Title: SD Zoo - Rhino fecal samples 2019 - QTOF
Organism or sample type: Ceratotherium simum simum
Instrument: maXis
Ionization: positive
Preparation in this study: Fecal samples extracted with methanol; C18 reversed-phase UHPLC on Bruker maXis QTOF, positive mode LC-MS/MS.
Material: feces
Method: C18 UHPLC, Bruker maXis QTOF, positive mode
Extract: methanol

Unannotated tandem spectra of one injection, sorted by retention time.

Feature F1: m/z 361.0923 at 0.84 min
strong (>30%): 251.0715 269.0826 279.0669
medium (5-30%): 123.0429 150.0551 160.0532 161.0594 185.1637 197.0576 199.0756 205.0636 223.0813 227.0690 235.0751 237.0510 263.0650 267.0623 280.0675 281.0788 295.0605 297.0741 298.0793 307.0655 325.0751 343.1190

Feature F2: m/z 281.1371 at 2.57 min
strong (>30%): 119.0602 149.0710 165.0668
medium (5-30%): 101.0613 120.0596 123.0801 134.0600 145.0279 145.0637 147.0536 148.0399 148.0616 150.0533 150.0774 151.0595 152.0739 154.0851 166.0695 168.0849 236.1380 237.1462 281.1368
weak (<5%): 94.0635 96.0819 118.0661 140.0685

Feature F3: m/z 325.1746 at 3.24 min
strong (>30%): 136.0756 164.0709
medium (5-30%): 124.0764 165.0742 182.0814
weak (<5%): 123.0815 126.0903 137.0797 138.0915 223.1469 323.2060

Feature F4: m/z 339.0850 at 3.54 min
strong (>30%): 136.0769 164.0712
medium (5-30%): 123.0787 124.0751 137.0954 148.0775 161.0975 165.0767 166.0837 182.0822 209.0791 337.1649 337.2197
weak (<5%): 93.0718 105.0705 107.0533 108.0801 123.0455 177.0841 187.1141 191.0526 231.1476 263.0820 279.0683 279.1150 285.0852 295.0552 320.1895

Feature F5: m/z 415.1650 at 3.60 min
strong (>30%): 227.0602 245.0703 263.0812
medium (5-30%): 123.0412 149.0583 189.0433 192.0659 209.0502 228.0628 246.0722 264.0818 296.1830 413.2555
weak (<5%): 106.0775 131.0868 157.0165 253.1444 261.0468 311.0453 323.1549 361.0715 412.2538

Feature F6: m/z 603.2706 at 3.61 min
strong (>30%): 227.0607 245.0692 263.0793 415.1657
medium (5-30%): 179.0951 197.0784 246.0710 275.1279 281.0847 315.1520 345.1564 353.1647 416.1678 433.1818
weak (<5%): 228.0655 295.1352 417.1768 418.1901

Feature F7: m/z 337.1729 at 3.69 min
strong (>30%): 136.0764 164.0708
medium (5-30%): 109.0660 124.0753 165.0742 182.0798 218.1542
weak (<5%): 109.1013 137.0842 169.1053 179.0715 209.0798 269.1116 290.1555 320.1886 335.1436

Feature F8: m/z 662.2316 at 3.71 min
strong (>30%): 295.0970
medium (5-30%): 267.1022 296.1006 313.1076
weak (<5%): 249.0916 253.0872 268.1057 277.0866 285.1125 297.1031 314.1109

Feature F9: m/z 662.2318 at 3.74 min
strong (>30%): 295.0970
medium (5-30%): 267.1026 296.1009 313.1071
weak (<5%): 249.0914 253.0869 268.1058 285.1126 297.1034 314.1100

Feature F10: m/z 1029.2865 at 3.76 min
strong (>30%): 369.0654 387.0763 699.1750 700.1771
medium (5-30%): 370.0706 388.0796 701.1787
weak (<5%): 353.1024 375.0829 389.0808

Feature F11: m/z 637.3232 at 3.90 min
strong (>30%): 287.1404 305.1506 343.1664 344.1743 637.3257
medium (5-30%): 245.1267 257.1300 285.1270 288.1379 303.1324 306.1516 325.1570 329.1514 333.0640 345.1772 369.2253 379.1266 383.1765 469.2568 512.2398 513.2405
weak (<5%): 148.0753 241.0843 311.0838 323.1503 325.1874 327.2178 334.0621

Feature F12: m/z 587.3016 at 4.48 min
strong (>30%): 133.0654 147.0436
medium (5-30%): 119.0509 123.0821 123.1169 134.0701 145.0294 148.0474 152.0700 161.0945 169.0982 173.0944 177.0557 181.0858 197.0761 199.0890 239.1043 281.1399 293.1511 294.1581 311.1624 421.1737 441.2039
weak (<5%): 137.0582 175.1118 200.1169 240.1163 255.1186

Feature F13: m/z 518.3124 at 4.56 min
strong (>30%): 518.3102
medium (5-30%): 99.0448 101.0599 105.0682 115.0755 123.0435 123.0805 125.0969 130.0864 137.0576 147.0463 149.0599 165.0538 183.0636 188.1143 197.0794 227.1426 237.1099 254.0929 262.1661 267.0642 269.1387 311.1403 400.2503 459.2419 501.2901 515.2818 516.3096

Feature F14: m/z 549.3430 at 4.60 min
strong (>30%): 299.1760 300.1835 549.3425
medium (5-30%): 301.1877 424.2589 425.2674 426.2713
weak (<5%): 147.0450 302.1950 352.2384 547.3370

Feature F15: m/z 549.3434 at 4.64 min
strong (>30%): 299.1762 300.1842 549.3433
medium (5-30%): 301.1871 424.2579 425.2686 426.2736 547.3485
weak (<5%): 123.0403 135.1175 137.0552 147.0432 169.0840 193.1233 197.0815 203.1081 224.1354 235.1273 241.1485 285.1316 289.1568 329.1121 331.1790 345.1543 351.1810 483.3265 501.3231 547.2850

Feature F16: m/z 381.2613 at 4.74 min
strong (>30%): 381.2625
medium (5-30%): 95.0854 123.0809 135.1151 363.2528 379.2449
weak (<5%): 84.0811 95.0491 105.0694 123.0425 155.1079 177.0885 197.0776 225.0919 235.1306 253.1491 267.1206 310.2432 361.1327

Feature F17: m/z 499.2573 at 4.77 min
strong (>30%): 269.1057 287.1180 305.1279
medium (5-30%): 251.0950 270.1079 288.1191 306.1310 323.1386 404.2836 499.2594
weak (<5%): 137.0617 147.1151 181.0865 209.0785 213.0829 231.0895 237.1094 257.1049 267.1211 291.1091 307.1301 309.1254 368.2588 386.2722 497.2734

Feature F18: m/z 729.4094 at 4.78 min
strong (>30%): 305.1271 499.2580
medium (5-30%): 269.1042 287.1179 306.1299 500.2621 501.2635
weak (<5%): 288.1219 305.0912 323.1404 517.2641 727.3997

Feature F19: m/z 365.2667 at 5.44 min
strong (>30%): 365.2664
medium (5-30%): 121.0606 137.0571 163.1110 209.0810 309.1699 363.2529
weak (<5%): 165.0446 179.0688

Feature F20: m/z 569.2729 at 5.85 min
strong (>30%): 569.2761
medium (5-30%): 181.0841 567.2594
weak (<5%): 123.0434 123.0826 125.0976 137.0564 138.0605 139.0072 163.0734 171.0325 179.0659 179.1077 195.0988 197.0773 209.0807 223.0942 237.1095 251.1304 283.1141 293.1415 309.1669 333.2162 365.1982 523.2357 524.2309 567.3118 567.3706

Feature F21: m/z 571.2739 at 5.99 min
strong (>30%): 569.2759
medium (5-30%): 123.0414 137.0591 163.0730 181.0849 195.1002 197.0783 223.0951 237.1074 295.1549 509.2536 569.3833 571.2777
weak (<5%): 123.0800 137.0951 177.0863 179.1030 183.0612 209.0765 235.1266 255.1118 267.1222 281.1283 283.1544 309.1324 311.1429 329.1530 523.2310

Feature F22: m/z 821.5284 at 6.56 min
strong (>30%): 120.0808 317.1870 416.2553 757.5071
medium (5-30%): 123.0416 170.1187 197.0765 199.1818 213.1613 219.1488 243.1348 247.1433 318.1893 342.1998 356.2175 360.2250 388.2590 417.2577 489.2708 490.2738 529.3387 644.4237 658.3823 758.5151 759.5090 772.4785 819.4019
weak (<5%): 459.2318

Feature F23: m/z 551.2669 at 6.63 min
strong (>30%): 551.2665
medium (5-30%): 95.0475 95.0850 109.0647 111.0421 113.0584 123.0411 137.0569 151.0755 165.0901 183.0611 193.0873 209.0901 279.1088 295.1644 311.1782 337.1623 352.2589 359.1660 493.2726 548.3647 549.3329

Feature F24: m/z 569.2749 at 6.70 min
strong (>30%): 569.2726
medium (5-30%): 97.0657 121.0636 123.0412 124.0769 137.0580 165.0516 172.0577 179.0686 181.0850 193.0842 195.1005 197.0782 205.0806 209.0799 221.1107 223.0974 237.1105 255.1194 265.1017 267.1255 497.2918 523.2748 567.2572
weak (<5%): 193.1183 253.1136 279.1194 309.1705

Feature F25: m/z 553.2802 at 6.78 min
strong (>30%): 551.2576 553.2820
medium (5-30%): 521.2532 523.2742 524.2773 525.2817
weak (<5%): 95.0847 137.0594 163.0748 181.0862 189.0452 209.0782 211.0968 237.1091 251.1234 253.1055 253.1370 267.1210 309.1701 435.2136 449.2369 465.2281 479.2575 493.2614 522.2631 523.2303 526.2874 551.3651

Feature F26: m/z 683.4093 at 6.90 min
strong (>30%): 683.4098
medium (5-30%): 97.0652 123.0420 181.0839 195.1008 197.0821 209.0836 209.1150 213.0448 223.0992 237.1095 239.0915 249.1123 251.1269 253.1059 285.1320 293.1334 295.1227 307.1516 319.2252 329.1617 341.1588 351.1780 390.2685 411.2165 415.1958 680.3967 681.3940

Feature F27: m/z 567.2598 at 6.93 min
strong (>30%): 565.2449
medium (5-30%): 567.2565
weak (<5%): 506.2335 537.2485

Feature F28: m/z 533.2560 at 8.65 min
strong (>30%): 123.0419 181.0840 197.0802 255.1200 531.3947
medium (5-30%): 121.0626 137.0591 138.0601 139.0775 165.0514 179.0675 183.0644 195.1047 209.0793 211.0971 237.1126 239.1233 253.1092 267.1182 269.1452 271.1143 291.1519 323.1437 343.1724 351.1371 473.3943 530.3939 531.4273

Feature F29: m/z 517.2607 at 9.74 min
strong (>30%): 123.0415 137.0574 181.0838 197.0785 237.1105 255.1201 515.4439
medium (5-30%): 138.0627 165.0505 179.0655 183.0614 193.0842 195.0978 209.0774 211.0960 235.1304 239.0869 251.1260 253.1392 311.1459 325.1677 329.1596 385.1801 459.4124 515.2482 515.3245 515.3663 517.2681

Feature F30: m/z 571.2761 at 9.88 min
strong (>30%): 123.0413 137.0584 181.0847 195.0995 197.0788 209.0781 237.1107 255.1209
medium (5-30%): 165.0527 177.0922 179.0683 179.1053 183.0652 193.0848 211.0952 223.0965 239.0864 239.1287 253.1383 267.1223 271.1141 283.1126 307.1557 311.1468 313.1616 325.1573 329.1585 571.2806

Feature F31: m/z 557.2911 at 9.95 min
strong (>30%): 123.0420 137.0580 181.0836 195.0986 197.0779 237.1109 239.1247 255.1209
medium (5-30%): 124.0867 165.0534 179.0672 193.0839 209.0807 211.0928 221.1161 223.0932 235.1295 251.1267 253.1396 267.1208 283.1137 293.1377 295.1564 311.1474 313.1620 555.2770 555.3087 557.2944

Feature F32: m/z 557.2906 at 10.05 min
strong (>30%): 123.0422 137.0573 181.0840 195.1002 197.0793 237.1105 255.1205 267.1224 295.1485 311.1490 555.3191
medium (5-30%): 121.0616 163.0737 165.0514 177.0895 179.1034 183.0620 193.0840 209.0771 211.0958 223.0927 251.1246 253.1386 295.1186 313.1625 329.1565 555.2778 557.2951

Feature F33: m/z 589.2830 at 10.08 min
strong (>30%): 123.0412 137.0579 181.0843 197.0800 209.0790 237.1097 251.1280 255.1211 329.1582 587.4939
medium (5-30%): 139.0754 165.0537 179.0673 193.0845 195.0988 211.0919 221.1161 235.1312 239.0919 267.1203 269.1377 295.1509 307.1533 311.1465 325.1638 343.1705 587.4160 587.5412

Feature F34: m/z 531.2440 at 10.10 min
strong (>30%): 123.0424 137.0574 181.0831 195.0989 197.0783 255.1211 329.1555
medium (5-30%): 121.0636 123.0810 124.0453 139.0757 165.0545 183.0616 193.0859 207.0992 209.0787 211.0951 223.0934 237.1087 253.1425 265.1053 267.1219 269.1377 271.1149 309.1661 529.2686 529.3472 529.4530

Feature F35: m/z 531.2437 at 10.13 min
strong (>30%): 123.0422 137.0576 179.0674 181.0827 193.0840 197.0786 255.1208 271.1140 529.2657 529.4530
medium (5-30%): 121.0623 123.0793 165.0519 183.0634 195.0997 209.0787 211.0916 223.0943 225.0736 237.1087 239.1260 251.1254 267.1218 283.1159 295.1516 325.1592 329.1595 529.3928

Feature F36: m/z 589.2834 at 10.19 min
strong (>30%): 123.0410 137.0580 181.0839 195.1003 197.0779 237.1103 255.1165 329.1576 587.4933
medium (5-30%): 123.0829 139.0733 179.0686 179.1059 193.0828 209.0793 211.0954 239.1241 251.1244 253.1070 267.1201 285.1314 295.1530 307.1515 311.1472 587.3021 587.3974 587.4417 587.5477

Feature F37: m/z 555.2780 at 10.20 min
strong (>30%): 123.0418 137.0568 179.0678 181.0844 193.0837 195.0987 197.0790 209.0789 223.0939 237.1109 251.1254 253.1048 253.1455 255.1199 295.1519 553.2986
medium (5-30%): 121.0624 165.0536 179.1039 221.1122 235.1306 267.1238 279.1183 293.1352 309.1319 311.1468 325.1638 351.1724

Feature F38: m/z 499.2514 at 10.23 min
strong (>30%): 123.0414 137.0569 179.0674 181.0835 195.0998 197.0786 209.0791 223.0927 235.1305 237.1097 255.1207
medium (5-30%): 121.0623 139.0725 165.0537 177.0891 179.1039 183.0620 193.0838 211.0947 239.0922 251.1246 253.1049 253.1400 267.1172 295.1525 309.1655 311.1483 497.2665

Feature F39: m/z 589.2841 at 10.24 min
strong (>30%): 123.0414 137.0568 179.0669 181.0841 193.0836 195.1001 197.0793 209.0745 237.1107 251.1267 255.1214 329.1559 587.3033
medium (5-30%): 121.0627 123.0796 139.0731 211.0937 223.0940 235.1295 239.0926 253.1039 267.1202 269.1353 311.1476 587.3924 587.4548 587.4869 589.2881

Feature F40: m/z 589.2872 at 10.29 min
strong (>30%): 123.0422 137.0579 179.0674 181.0841 195.0979 197.0783 211.0948 237.1116 253.1439 255.1208 311.1471 329.1598 587.4636 587.4910
medium (5-30%): 138.0629 193.0821 209.0779 223.0951 239.1263 251.1250 253.1007 267.1176 269.1357 281.1370 330.1596 587.3026 587.4188 587.5425

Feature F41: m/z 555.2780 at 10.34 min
strong (>30%): 123.0413 137.0584 177.0888 179.1030 181.0844 195.1002 197.0779 209.0796 235.1309 237.1102 251.1246 255.1213 267.1204 295.1509 311.1459 351.1819
medium (5-30%): 123.0805 163.0744 164.0788 193.0841 223.0914 239.0927 253.1054 253.1365 265.1051 325.1660 353.1955 553.2892

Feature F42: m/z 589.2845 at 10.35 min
strong (>30%): 123.0421 137.0568 181.0841 183.0637 195.1003 197.0794 209.0774 211.0953 237.1115 255.1198 329.1566
medium (5-30%): 139.0728 179.0692 179.1053 223.0939 239.1265 251.1255 253.1049 253.1423 267.1215 269.1369 283.1146 295.1526 297.1278 311.1461 587.3130 587.4307 587.5494

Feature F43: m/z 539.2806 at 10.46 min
strong (>30%): 123.0416 137.0586 177.0884 179.0668 181.0850 193.0855 195.0996 197.0777 209.0788 221.1164 223.0925 235.1298 237.1099 251.1268 293.1403 295.1514 537.2823 539.2763
medium (5-30%): 183.0614 207.0995 253.1054 255.1185 267.1237 279.1197 293.1672 295.1144 311.1438 409.2236

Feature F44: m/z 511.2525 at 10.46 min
strong (>30%): 123.0428 137.0572 181.0833 193.0839 195.0986 197.0784 209.0784 237.1122 254.2481 267.1194 281.1344 282.2830 509.2779
medium (5-30%): 121.0621 163.0716 165.0545 207.1001 221.1188 223.0952 235.1331 249.1102 251.1254 253.1030 253.1462 255.1212 295.1171 325.1618 511.2520

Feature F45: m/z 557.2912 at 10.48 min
strong (>30%): 123.0420 137.0586 181.0842 195.0998 197.0784 209.0792 223.0960 237.1095 255.1207
medium (5-30%): 177.0892 179.1033 183.0652 193.0813 211.0937 221.1140 235.1282 253.1398 267.1229 281.1357 283.1153 293.1734 295.1513 297.1306 311.1489 313.1645 325.1650 555.2834 557.2840

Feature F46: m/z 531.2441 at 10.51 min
strong (>30%): 123.0421 137.0552 179.0688 181.0846 197.0791 209.0805 237.1099 255.1201 271.1170 529.4162
medium (5-30%): 121.0618 123.0806 165.0541 183.0652 193.0856 195.1008 207.0987 211.0937 221.1154 251.1275 267.1207 269.1375 283.1173 329.1564 339.1770 529.2625 529.3717 529.4522

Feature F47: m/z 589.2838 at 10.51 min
strong (>30%): 123.0423 137.0574 181.0844 195.0995 197.0790 209.0785 211.0934 237.1096 251.1265 255.1187 313.1614 329.1566 587.4525 587.4910
medium (5-30%): 179.0692 179.1040 183.0623 239.0909 239.1247 253.1404 269.1357 271.1172 295.1513 297.1307 309.1665 341.1610 587.3011 587.5400

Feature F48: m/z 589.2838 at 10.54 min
strong (>30%): 123.0422 137.0575 181.0838 195.0986 197.0796 211.0948 237.1097 255.1199 329.1583
medium (5-30%): 177.0904 179.0671 183.0635 209.0771 239.1235 251.1270 253.1022 253.1393 269.1400 271.1151 281.1361 283.1126 311.1507 313.1640 341.1598 587.3062 587.3774 587.4576 587.4965

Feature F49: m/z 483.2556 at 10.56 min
strong (>30%): 123.0416 137.0576 177.0880 179.0673 181.0838 195.0991 197.0784 223.0934 237.1082 295.1539 481.2432 483.2549
medium (5-30%): 121.0632 163.0739 165.0531 183.0620 193.0855 209.0779 221.1170 235.1287 251.1263 255.1194 267.1187 279.1573 293.1359 293.1718 351.1760 353.1931

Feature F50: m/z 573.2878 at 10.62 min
strong (>30%): 123.0409 137.0575 179.0678 181.0844 195.0999 197.0798 209.0778 223.0945 237.1113 253.1429 255.1203 295.1515 311.1474 329.1596 571.5049
medium (5-30%): 177.0892 193.0840 211.0905 235.1319 239.1260 251.1250 253.1055 267.1198 271.1186 309.1674 313.1635 325.1607 571.3142

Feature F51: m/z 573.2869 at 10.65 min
strong (>30%): 123.0422 137.0573 179.0711 181.0840 193.0832 195.1004 197.0786 209.0769 223.0940 237.1113 239.1263 253.1044 255.1211 295.1533 311.1473 313.1587 329.1589 571.4795 573.2879
medium (5-30%): 165.0517 177.0882 211.0955 221.1140 253.1422 369.1889 383.2036 571.2750 571.3116
